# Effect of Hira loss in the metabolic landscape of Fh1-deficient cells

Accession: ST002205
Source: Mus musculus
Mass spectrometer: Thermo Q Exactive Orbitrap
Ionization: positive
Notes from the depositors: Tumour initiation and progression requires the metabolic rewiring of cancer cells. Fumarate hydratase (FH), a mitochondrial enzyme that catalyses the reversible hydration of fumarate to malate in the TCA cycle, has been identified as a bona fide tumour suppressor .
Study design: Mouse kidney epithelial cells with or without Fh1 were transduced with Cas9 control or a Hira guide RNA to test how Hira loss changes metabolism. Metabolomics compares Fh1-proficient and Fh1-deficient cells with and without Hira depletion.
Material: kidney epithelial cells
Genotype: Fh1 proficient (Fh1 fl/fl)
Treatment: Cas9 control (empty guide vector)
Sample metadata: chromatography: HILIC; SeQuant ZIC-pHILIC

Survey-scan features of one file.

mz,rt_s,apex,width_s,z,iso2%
576.192,610,5.4e5,9,-,-
146.081,610,4.2e5,5,-,-
610.183,610,4.1e5,15,-,-
170.092,610,3.9e5,7,-,-
271.143,610,3.5e5,15,-,-
438.178,610,3.5e5,7,-,-
105.794,610,3.2e5,10,-,-
350.120,610,3.1e5,7,-,-
382.200,612,1.8e6,23,-,-
317.137,612,1.1e6,10,-,-
323.174,612,1.1e6,36,-,-
156.070,612,6.5e5,15,-,-
138.066,612,3.7e5,8,-,-
399.144,612,3.6e5,14,-,-
88.039,613,1.7e6,12,-,-
329.148,613,1.4e6,9,-,-
168.069,613,6.7e5,30,-,-
185.092,613,3.6e5,12,-,-
658.248,613,3.5e5,14,-,-
271.151,613,3.4e5,12,-,-
157.170,614,7.6e5,36,-,-
244.165,614,7.2e5,10,-,-
98.984,614,5.7e5,20,-,-
455.252,614,5.6e5,9,-,-
483.259,614,3.7e5,5,-,-
207.124,615,8.9e5,37,-,-
217.107,615,4.6e5,17,-,-
212.068,615,3.7e5,22,-,-
125.107,615,3.1e5,18,-,-
537.165,615,2.9e5,5,-,-
177.054,615,2.9e5,15,-,-
188.958,615,2.8e5,9,-,-
311.123,615,2.6e5,12,-,-
198.113,615,2.5e5,6,-,-
204.134,615,2.4e5,9,-,-
272.171,616,1.3e6,12,-,-
158.081,616,7.2e5,12,-,-
572.270,616,4.7e5,8,-,-
195.122,616,3.9e5,12,-,-
349.117,617,1.6e6,42,-,-
205.143,617,4.0e5,7,-,-
684.200,617,2.3e5,8,-,-
155.081,617,2.3e5,24,-,-
541.160,618,9.3e5,15,-,-
389.177,618,7.4e5,12,-,-
332.005,618,4.8e5,15,-,-
345.077,618,3.8e5,10,-,-
449.132,618,3.7e5,8,-,-
637.134,618,3.4e5,6,-,-
212.109,620,1.8e6,59,-,-
212.073,620,7.2e5,29,-,-
430.185,620,6.8e5,8,-,-
438.201,620,6.1e5,9,-,-
365.206,620,6.0e5,15,-,-
228.123,620,4.6e5,14,-,-
486.280,620,3.6e5,6,-,-
297.159,620,3.4e5,7,-,-
545.128,620,2.9e5,6,-,-
299.161,620,2.8e5,8,-,-
730.265,620,2.7e5,7,-,-
227.139,620,2.7e5,13,-,-
385.196,620,2.6e5,12,-,-
218.102,621,3.2e5,9,-,-
88.076,622,1.5e6,12,-,-
523.146,622,1.1e6,9,-,-
233.059,622,5.8e5,25,-,-
361.171,622,4.6e5,8,-,-
370.233,622,3.1e5,18,-,-
336.180,622,3.0e5,42,-,-
312.158,622,2.7e5,8,-,-
198.052,623,1.6e6,12,-,-
238.044,623,9.0e5,9,-,-
320.036,623,7.7e5,10,-,-
333.564,623,5.1e5,8,-,-
505.221,623,3.6e5,17,-,-
421.199,623,3.2e5,21,-,-
77.021,624,1.0e6,23,-,-
431.118,624,4.9e5,7,-,-
76.021,624,4.7e5,7,-,-
76.020,624,2.6e5,10,-,-
179.048,625,1.5e6,20,-,-
615.173,625,9.4e5,17,-,-
422.183,625,6.2e5,21,-,-
242.059,625,4.2e5,8,-,-
276.118,627,2.0e6,10,-,-
130.054,627,7.0e5,16,-,-
172.079,627,6.6e5,13,-,-
401.247,627,5.9e5,29,-,-
178.122,627,5.8e5,37,-,-
220.081,627,5.1e5,8,-,-
131.034,628,1.1e6,11,-,-
212.116,628,8.2e5,15,-,-
189.087,628,7.2e5,9,-,-
333.176,628,6.4e5,10,-,-
73.790,628,4.7e5,18,-,-
329.193,628,4.6e5,8,-,-
587.247,628,4.1e5,15,-,-
410.183,628,4.1e5,10,-,-
149.057,629,2.3e6,11,-,-
473.119,629,1.0e6,9,-,-
346.046,629,5.6e5,20,-,-
196.080,629,5.5e5,49,-,-
439.209,629,4.0e5,23,-,-
295.113,629,3.6e5,5,-,-
80.049,629,2.3e5,13,-,-
476.058,629,2.2e5,6,-,-
530.270,630,7.2e5,11,-,-
380.173,630,6.9e5,17,-,-
131.047,630,4.3e5,10,-,-
506.205,630,3.7e5,31,-,-
175.071,631,7.7e5,10,-,-
172.060,631,5.9e5,10,-,-
391.192,631,4.0e5,9,-,-
309.128,632,5.6e5,13,-,-
587.748,632,3.8e5,8,-,-
136.062,633,1.1e6,29,-,-
126.055,633,6.1e5,21,-,-
384.220,633,4.3e5,21,-,-
129.102,633,4.1e5,22,-,-
170.081,633,3.6e5,3,-,-
637.156,633,3.2e5,20,-,-
247.047,633,3.1e5,6,-,-
149.023,635,6.0e5,25,-,-
164.091,635,4.0e5,7,-,-
212.061,635,3.6e5,20,-,-
358.163,636,1.1e6,17,-,-
308.072,636,4.5e5,8,-,-
490.175,636,4.0e5,8,-,-
199.144,636,3.7e5,9,-,-
276.166,636,3.5e5,9,-,-
394.189,636,3.5e5,7,-,-
170.092,636,2.9e5,15,-,-
212.069,636,2.6e5,25,-,-
615.259,636,2.6e5,8,-,-
387.190,637,1.5e6,8,1,-
190.071,637,1.3e6,8,-,-
257.149,637,1.2e6,65,-,-
187.107,637,1.1e6,70,-,-
542.067,637,7.8e5,22,-,-
126.102,637,5.7e5,31,-,-
218.149,637,5.6e5,10,-,-
217.107,637,5.2e5,13,-,-
380.129,637,4.7e5,7,-,-
428.036,637,4.1e5,9,-,-
466.146,637,3.2e5,7,-,-
198.085,637,3.0e5,8,-,-
637.133,637,3.0e5,12,-,-
285.147,637,3.0e5,9,-,-
224.185,637,2.8e5,15,-,-
102.091,637,2.8e5,15,-,-
532.719,637,2.7e5,9,-,-
130.159,637,2.5e5,39,-,-
99.055,637,2.4e5,6,-,-
165.102,637,2.4e5,13,-,-
414.259,637,2.3e5,16,-,-
142.122,637,2.3e5,6,-,-
120.065,638,2.5e6,47,-,-
74.097,638,2.0e6,69,-,-
90.055,638,1.9e6,14,-,-
460.195,638,1.8e6,9,1,-
102.128,638,1.3e6,211,-,-
160.097,638,1.1e6,65,-,-
74.060,638,1.0e6,12,-,-
190.107,638,1.0e6,61,-,-
113.071,638,9.9e5,21,-,-
81.045,638,9.4e5,36,-,-
116.070,638,9.4e5,28,-,-
100.112,638,6.9e5,8,-,-
157.097,638,5.8e5,67,-,-
168.069,638,5.4e5,18,-,-
88.112,638,5.4e5,9,-,-
248.160,638,4.9e5,9,-,-
100.076,638,4.3e5,9,-,-
166.086,638,4.2e5,13,-,-
130.086,638,4.1e5,6,-,-
469.070,638,4.1e5,18,-,-
141.066,638,4.0e5,14,-,-
187.127,638,3.7e5,21,-,-
125.107,638,3.6e5,10,-,-
144.085,638,3.4e5,14,-,-
275.103,638,3.2e5,17,-,-
106.086,638,3.1e5,6,-,-
185.092,638,3.1e5,18,-,-
190.117,638,3.1e5,14,-,-
122.081,638,2.9e5,8,-,-
271.089,638,2.8e5,6,-,-
200.103,638,2.8e5,9,-,-
218.102,638,2.8e5,10,-,-
501.167,638,2.5e5,15,-,-
183.078,638,2.5e5,6,-,-
149.117,638,2.5e5,7,-,-
239.149,638,2.4e5,6,-,-
100.039,638,2.4e5,5,-,-
212.016,638,2.4e5,13,-,-
176.092,638,2.4e5,12,-,-
188.958,638,2.3e5,13,-,-
684.201,638,2.2e5,16,-,-
88.076,639,2.7e6,17,-,-
235.080,639,7.7e5,16,-,-
82.052,639,6.2e5,22,-,-
